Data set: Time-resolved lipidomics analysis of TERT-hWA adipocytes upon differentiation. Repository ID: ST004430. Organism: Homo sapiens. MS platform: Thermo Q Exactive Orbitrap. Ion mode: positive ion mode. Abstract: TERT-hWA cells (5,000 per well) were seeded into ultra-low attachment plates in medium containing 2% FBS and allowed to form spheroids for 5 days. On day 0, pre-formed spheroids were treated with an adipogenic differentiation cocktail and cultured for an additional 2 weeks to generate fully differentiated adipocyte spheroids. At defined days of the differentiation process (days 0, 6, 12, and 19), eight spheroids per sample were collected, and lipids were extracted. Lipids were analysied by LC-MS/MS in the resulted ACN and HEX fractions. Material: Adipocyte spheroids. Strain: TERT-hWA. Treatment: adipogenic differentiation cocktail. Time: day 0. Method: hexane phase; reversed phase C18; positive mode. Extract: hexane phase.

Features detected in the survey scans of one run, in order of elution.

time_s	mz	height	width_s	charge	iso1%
1046	278.1317	5.1e4	147	-	-
1046	702.5374	4.6e4	61	-	-
1052	310.2006	4.5e4	29	-	-
1055	1003.6590	2.3e5	16	1	64
1055	987.6849	1.1e5	16	1	79
1057	272.2588	4.8e4	35	-	-
1060	300.1811	4.8e4	29	-	-
1060	562.5208	4.6e4	27	-	-
1063	885.6743	2.2e5	13	1	56
1063	880.7191	2.1e5	13	1	66
1063	628.1940	4.0e4	19	-	-
1065	567.3222	9.2e4	567	-	-
1065	442.3020	7.7e4	438	-	-
1065	352.1032	6.0e4	171	-	-
1065	319.2846	4.4e4	45	-	-
1065	702.5378	4.1e4	13	-	-
1065	368.2922	3.9e4	24	-	-
1065	635.8800	3.9e4	40	-	-
1068	431.2389	4.2e4	21	-	-
1071	1100.7654	4.4e4	19	-	-
1073	364.2337	5.6e4	527	-	-
1073	399.2005	4.4e4	32	-	-
1073	300.2538	4.2e4	27	-	-
1073	601.4724	4.1e4	43	-	-
1076	359.2409	1.9e5	574	-	-
1076	385.1542	6.5e4	390	-	-
1076	271.2271	5.3e4	104	-	-
1076	420.2601	5.0e4	80	-	-
1079	335.1749	5.6e4	192	-	-
1079	421.8891	4.9e4	238	-	-
1079	327.3820	4.4e4	35	-	-
1079	301.1635	4.3e4	16	-	-
1081	351.1784	4.4e4	19	-	-
1081	289.1415	4.3e4	83	-	-
1084	984.7443	1.6e5	14	1	65
1084	672.7783	4.5e4	62	-	-
1084	672.5264	4.2e4	27	-	-
1087	613.1844	4.3e4	27	-	-
1089	469.3299	9.4e4	577	-	-
1089	350.2179	4.4e4	67	-	-
1089	285.1694	3.6e4	16	-	-
1092	571.4369	6.3e4	118	-	-
1092	439.8726	4.0e4	32	-	-
1095	277.1781	4.6e4	126	-	-
1100	563.8226	4.5e4	69	-	-
1103	560.4240	4.5e4	37	-	-
1103	368.2924	4.4e4	21	-	-
1105	988.6889	8.7e4	40	-	-
1105	1010.7614	6.5e4	19	-	-
1105	320.2437	5.1e4	78	-	-
1105	276.2175	5.0e4	150	-	-
1105	427.2457	4.2e4	43	-	-
1108	309.2840	5.0e4	48	-	-
1108	489.8768	4.8e4	94	-	-
1108	322.2229	4.5e4	67	-	-
1108	265.1051	4.3e4	83	-	-
1108	431.2382	3.8e4	21	-	-
1111	400.8281	5.9e4	575	-	-
1111	375.2145	5.2e4	67	-	-
1111	352.2338	4.7e4	94	-	-
1111	283.1756	4.4e4	40	-	-
1111	298.2459	4.2e4	21	-	-
1113	305.2456	6.1e4	192	-	-
1113	1011.7643	5.3e4	13	-	-
1113	399.2503	4.8e4	110	-	-
1113	289.1777	4.3e4	48	-	-
1113	332.8405	3.7e4	21	-	-
1116	317.1362	6.3e4	438	-	-
1116	310.2008	5.2e4	37	-	-
1116	407.2801	3.9e4	16	-	-
1121	409.2723	4.9e4	48	-	-
1121	348.2024	4.3e4	13	-	-
1124	740.6775	6.6e4	16	-	-
1124	402.3584	5.3e4	487	-	-
1127	901.7264	5.2e4	16	-	-
1127	295.9428	4.8e4	40	-	-
1127	252.2174	4.7e4	99	-	-
1127	274.1887	4.4e4	64	-	-
1127	321.2058	4.1e4	56	-	-
1127	625.8502	3.8e4	29	-	-
1129	513.3719	5.8e4	187	-	-
1129	311.2206	4.5e4	27	-	-
1129	327.3820	4.4e4	30	-	-
1132	385.2355	7.5e4	553	-	-
1132	455.3142	5.8e4	136	-	-
1132	319.2846	4.9e4	32	-	-
1132	346.0322	4.5e4	51	-	-
1132	341.1946	4.3e4	70	-	-
1132	350.2179	4.3e4	24	-	-
1132	344.0352	4.0e4	11	-	-
1132	457.3507	3.7e4	30	-	-
1135	1003.6593	1.2e5	16	1	76
1135	703.8675	4.0e4	24	-	-
1138	987.6854	2.2e5	13	1	67
1138	422.3270	1.3e5	395	-	-
1138	1010.7608	9.9e4	13	-	-
1138	1032.7742	5.7e4	179	-	-
1138	693.8373	4.6e4	126	-	-
1138	563.3707	4.4e4	16	-	-
1138	351.1783	4.2e4	19	-	-
1140	427.8472	4.7e4	142	-	-
1143	990.7552	9.0e4	11	-	-
1143	845.8007	5.5e4	62	-	-
1143	462.1474	5.4e4	35	-	-
1143	368.4256	5.1e4	78	-	-
1143	606.7881	4.8e4	128	-	-
1143	315.1498	4.6e4	32	-	-
1143	322.2956	4.2e4	35	-	-
1143	538.1463	4.1e4	24	-	-
1146	326.2544	3.8e4	19	-	-
1148	407.2800	4.4e4	37	-	-
1151	975.7214	1.8e5	13	1	62
1151	1156.8348	1.2e5	16	1	85
1151	982.8232	7.6e4	11	-	-
1151	331.2235	7.3e4	572	-	-
1151	343.1733	6.6e4	197	-	-
1151	255.1211	6.2e4	195	-	-
1151	320.2436	4.9e4	27	-	-
1151	285.2428	4.9e4	80	-	-
1151	399.2005	3.8e4	27	-	-
1154	613.1842	4.4e4	13	-	-
1156	1133.7588	1.7e5	13	1	83
1156	1149.7333	1.5e5	16	1	89
1156	400.9034	6.2e4	538	-	-
1156	276.1810	5.0e4	155	-	-
1156	298.2460	3.8e4	21	-	-
1159	635.8804	4.9e4	96	-	-
1161	310.2230	5.6e4	262	-	-
1161	806.7244	5.1e4	19	-	-
1161	420.2601	5.0e4	19	-	-
1161	427.8472	4.7e4	19	-	-
1164	950.8048	9.4e4	13	-	-
1164	955.7566	9.0e4	29	1	82
1164	378.9009	9.0e4	932	-	-
1164	553.1987	5.6e4	433	-	-
1164	751.5631	4.2e4	37	-	-
1167	923.7872	9.0e4	21	1	56
1167	383.1689	5.2e4	171	-	-
1169	276.2175	6.0e4	69	-	-
1169	368.4257	4.7e4	13	-	-
1169	672.5266	4.6e4	45	-	-
1172	325.1628	8.7e4	427	-	-
1172	305.2522	6.9e4	101	-	-
1172	288.2172	5.9e4	540	-	-
1172	480.1587	5.5e4	235	-	-
1172	279.1209	4.5e4	27	-	-
1172	377.2690	4.0e4	32	-	-
1175	261.1313	5.8e4	267	-	-
1175	381.3412	5.3e4	19	-	-
1175	272.2588	5.1e4	101	-	-
1175	320.2437	4.8e4	19	-	-
1175	606.7879	4.5e4	11	-	-
1177	896.7681	9.2e4	27	1	85
1177	544.8926	4.2e4	32	-	-
1180	700.6284	2.0e5	19	1	54
1180	705.5837	2.0e5	19	1	48
1180	901.7267	9.0e4	32	1	67
1180	919.7144	7.3e4	13	-	-
1180	310.2007	5.5e4	19	-	-
1180	311.2209	4.9e4	29	-	-
1180	265.1051	4.6e4	37	-	-
1183	723.6639	1.4e5	21	1	50
1183	283.1157	7.7e4	280	-	-
1183	900.7986	7.0e4	27	-	-
1183	329.2303	6.9e4	489	-	-
1183	355.2817	6.5e4	238	-	-
1183	337.2352	6.4e4	443	-	-
1183	315.1500	5.3e4	56	-	-
1183	905.7510	4.9e4	13	-	-
1183	439.8724	4.8e4	45	-	-
1183	833.2426	4.7e4	21	-	-
1185	846.7558	1.8e5	40	1	65
1185	851.7113	1.3e5	32	1	63
1185	825.6956	1.0e5	40	-	-
1185	499.9055	9.3e4	934	-	-
1185	728.6193	8.0e4	32	-	-
1185	260.1941	6.0e4	246	-	-
1185	604.7908	5.8e4	248	-	-
1185	300.1811	4.7e4	130	-	-
1188	877.7267	1.9e5	32	1	70
1188	948.8023	1.6e5	24	1	74
1188	381.1891	6.8e4	451	-	-
1188	269.0746	6.1e4	189	-	-
1188	316.1755	5.9e4	232	-	-
1188	348.2022	4.7e4	29	-	-
1188	400.2978	4.2e4	21	-	-
1191	954.7594	1.4e5	37	-	-
1191	953.7586	1.4e5	21	-	-
1191	768.7088	1.4e5	21	1	46
1191	773.6639	9.3e4	16	-	-
1191	1133.7594	6.3e4	11	-	-
1191	325.1996	6.0e4	446	-	-
1191	352.2338	4.8e4	24	-	-
1191	351.1783	4.5e4	19	-	-
1193	820.7396	1.5e5	56	1	60
1193	794.7241	1.2e5	32	1	63
1193	799.6797	8.3e4	24	-	-
1196	274.1714	6.5e4	504	-	-
1196	514.8765	6.2e4	703	-	-
1196	826.6984	6.1e4	27	-	-
1196	538.8005	5.0e4	32	-	-
1196	252.0507	4.9e4	24	-	-
1196	489.8766	4.5e4	21	-	-
1199	922.7870	2.3e5	19	1	72
1199	927.7424	1.7e5	19	1	63
1199	293.1364	6.5e4	400	-	-
1199	626.2126	5.8e4	35	-	-
1199	279.1210	5.8e4	35	-	-
1199	330.1702	5.3e4	72	-	-
1199	375.2145	5.1e4	83	-	-
1199	432.9190	4.6e4	16	-	-
1201	271.0332	7.1e4	422	-	-
1201	297.1314	6.8e4	197	-	-
1201	265.1423	6.8e4	534	-	-
1201	448.3509	6.2e4	160	-	-
1201	352.9836	6.0e4	187	-	-
1201	268.1547	5.2e4	104	-	-
1201	319.2847	5.0e4	29	-	-
1201	322.2957	4.3e4	19	-	-
1204	828.8107	1.7e5	682	-	-
1204	397.1841	5.6e4	179	-	-
1204	277.1783	4.8e4	21	-	-
1204	258.2068	4.6e4	35	-	-
1207	731.5983	1.3e5	11	-	-
1207	295.9428	5.7e4	32	-	-
1207	407.2796	4.8e4	21	-	-
1209	732.6009	1.1e5	19	-	-
1209	860.7711	9.2e4	29	-	-
1209	295.1157	6.9e4	419	-	-
1209	286.2381	6.3e4	246	-	-
1209	468.8156	6.0e4	575	-	-
1209	274.1886	5.2e4	56	-	-
1209	468.8905	4.8e4	45	-	-
1212	971.7476	1.1e5	21	1	69
1212	865.7264	6.9e4	11	-	-
1212	787.8423	6.6e4	504	-	-
1212	635.8803	6.2e4	70	-	-
1212	278.2694	6.0e4	278	-	-
1212	809.7429	5.6e4	35	-	-
1212	495.8345	5.3e4	192	-	-
1212	538.1643	4.7e4	11	-	-
1212	460.3066	4.6e4	21	-	-
1212	399.2001	4.5e4	37	-	-
1212	267.2319	4.1e4	27	-	-
1215	815.7839	1.6e5	16	-	-
1215	974.8147	9.0e4	200	-	-
1215	309.1314	7.3e4	430	-	-
1215	813.6953	6.9e4	24	-	-
1215	271.2271	6.4e4	27	-	-
1215	353.1575	5.6e4	37	-	-
1215	737.5534	5.2e4	11	-	-
1215	276.1810	4.7e4	11	-	-
1217	1129.8071	1.1e5	32	-	-
1220	839.7108	7.2e4	29	-	-
1220	429.3194	6.6e4	51	-	-
1220	272.2588	5.0e4	16	-	-
1220	981.7826	5.0e4	11	-	-
1220	377.2690	4.4e4	19	-	-
1220	391.2582	4.2e4	82	-	-
1223	714.6194	1.6e5	16	1	49
1223	945.7320	1.6e5	21	1	69
1223	682.8072	1.3e5	1172	-	-
1223	719.5746	6.1e4	11	-	-
1223	277.1779	5.4e4	21	-	-
1223	299.2584	5.4e4	272	-	-
1223	399.2502	5.3e4	74	-	-
1223	544.8924	4.4e4	19	-	-
1225	782.7241	1.6e5	16	1	44
1225	446.8884	9.2e4	1106	-	-
1225	787.6794	7.3e4	32	-	-
1225	297.1688	5.3e4	200	-	-
1225	285.2427	4.8e4	64	-	-
1225	674.7756	4.0e4	29	-	-
1228	808.7405	1.1e5	43	-	-
1228	367.1733	6.7e4	397	-	-
1231	341.1944	5.0e4	69	-	-
1233	921.7306	1.6e5	11	-	-
1236	388.2548	7.8e4	363	-	-
1236	377.3268	6.4e4	305	-	-
1236	309.2836	6.0e4	77	-	-
1236	258.1704	5.9e4	594	-	-
1236	352.2335	5.8e4	21	-	-
1236	285.1692	5.4e4	126	-	-
1239	812.7723	1.7e5	16	-	-
1239	355.2818	7.7e4	120	-	-
1239	310.9133	6.6e4	751	-	-
1239	420.2600	6.0e4	72	-	-
1239	327.3818	5.5e4	51	-	-
1239	334.2226	4.6e4	16	-	-
1241	970.7269	2.2e5	13	1	54
1241	523.4725	2.2e5	13	-	-
1241	933.8458	1.8e5	13	-	-
1241	895.7149	1.3e5	35	-	-
1241	892.7138	1.2e5	13	-	-
1241	912.8854	9.8e4	11	-	-
1241	1039.7225	8.7e4	11	-	-
1241	919.7229	7.7e4	24	-	-
1241	330.1702	6.8e4	27	-	-
1241	407.2798	6.4e4	64	-	-
1241	613.1832	5.7e4	48	-	-
1241	538.1641	5.7e4	24	-	-
1241	288.2171	5.5e4	37	-	-
1241	379.2529	5.3e4	160	-	-
1244	311.1845	7.8e4	539	-	-
1244	368.2925	6.9e4	152	-	-
1244	628.1942	6.4e4	32	-	-
1244	1032.7731	5.2e4	32	-	-
1244	320.2434	5.1e4	35	-	-
1244	298.2459	5.0e4	29	-	-
1247	1186.8783	1.2e5	21	1	78
1247	557.4463	7.4e4	392	-	-
1247	300.2170	5.9e4	141	-	-
1247	321.2057	5.9e4	27	-	-
1249	828.7148	1.1e5	27	-	-
1249	462.1471	8.1e4	126	-	-
1249	896.7191	7.2e4	27	-	-
1249	316.1753	7.0e4	78	-	-
1249	448.3509	6.2e4	30	-	-
1249	702.5369	6.2e4	56	-	-
1249	626.2128	5.8e4	62	-	-
1252	735.5393	2.0e5	16	1	60
1252	713.5577	1.4e5	14	-	-
1255	854.7291	2.2e5	38	1	29
1255	869.7002	9.3e4	32	-	-
1255	439.8724	5.9e4	32	-	-
1255	369.3518	5.7e4	11	-	-
1255	279.1801	5.6e4	22	-	-
1255	309.2838	4.6e4	32	-	-
1257	827.7108	1.5e5	27	-	-
1257	838.8394	1.5e5	953	-	-
1257	690.6192	6.9e4	11	-	-
1260	770.8519	2.2e5	924	-	-
1260	801.6954	1.4e5	14	1	56
1260	893.7584	1.1e5	24	-	-
1260	886.7693	7.7e4	751	-	-
1260	338.2691	7.5e4	342	-	-
1260	315.1496	5.7e4	24	-	-
1260	399.1785	5.6e4	93	-	-
1263	951.8210	8.2e4	13	-	-
1263	315.1785	7.3e4	467	-	-
1268	867.7424	1.9e5	27	1	59
1268	276.1810	5.7e4	21	-	-
1271	894.7602	6.5e4	24	-	-
1271	495.8345	5.3e4	19	-	-
1271	335.1747	5.2e4	13	-	-
1274	310.2230	5.6e4	37	-	-
1274	385.1539	5.4e4	40	-	-
1276	924.8026	8.7e4	11	-	-
1276	255.1211	6.5e4	99	-	-
1276	513.3719	6.3e4	27	-	-
1276	288.2253	5.6e4	38	-	-
1276	606.7882	4.5e4	45	-	-
1279	841.7268	1.3e5	24	1	54
1279	367.1733	7.0e4	112	-	-
1279	838.7791	6.5e4	19	-	-
1279	272.2225	5.6e4	53	-	-
1279	375.2145	5.3e4	64	-	-
1282	538.1640	5.1e4	16	-	-
1282	267.2687	4.7e4	16	-	-
1284	957.7897	1.7e5	19	1	74
1284	465.3777	8.6e4	248	-	-
1284	272.2587	5.0e4	19	-	-
1284	279.1210	4.9e4	27	-	-
1284	297.2791	4.3e4	27	-	-
1287	914.8200	7.9e4	40	-	-
1287	594.6025	5.0e4	19	-	-
1287	489.8767	4.9e4	40	-	-
1290	986.9124	1.2e5	13	1	79
1290	343.1733	6.7e4	101	-	-
1290	400.2975	6.7e4	91	-	-
1290	317.1361	5.9e4	99	-	-
1292	815.7113	8.7e4	37	-	-
1292	934.7922	8.3e4	11	-	-
1292	394.3013	7.1e4	64	-	-
1292	947.7471	7.0e4	11	-	-
1292	470.8125	6.7e4	37	-	-
1292	400.8280	6.0e4	102	-	-
1292	686.4401	5.8e4	37	-	-
1298	454.2935	5.1e4	29	-	-
1300	257.1364	8.5e4	504	-	-
1300	961.8998	7.2e4	11	-	-
1300	960.8968	7.0e4	13	-	-
1300	276.2174	5.7e4	88	-	-
1300	383.1689	5.6e4	91	-	-
1300	283.1756	4.8e4	32	-	-
1303	278.2693	5.6e4	93	-	-
1303	334.3318	5.1e4	61	-	-
1306	276.1809	4.7e4	48	-	-
1308	832.2417	5.8e4	56	1	83
1311	305.2522	6.0e4	115	-	-
1311	399.2502	5.3e4	32	-	-
1314	339.1418	1.1e5	117	-	-
1314	385.2355	7.0e4	93	-	-
1314	277.1781	6.3e4	50	-	-
1314	562.5210	4.8e4	45	-	-
1316	933.7903	1.5e5	19	1	61
1316	916.8337	1.4e5	29	1	64
1316	274.1886	5.8e4	91	-	-
1316	316.2121	5.0e4	58	-	-
1319	820.7787	6.6e4	104	-	-
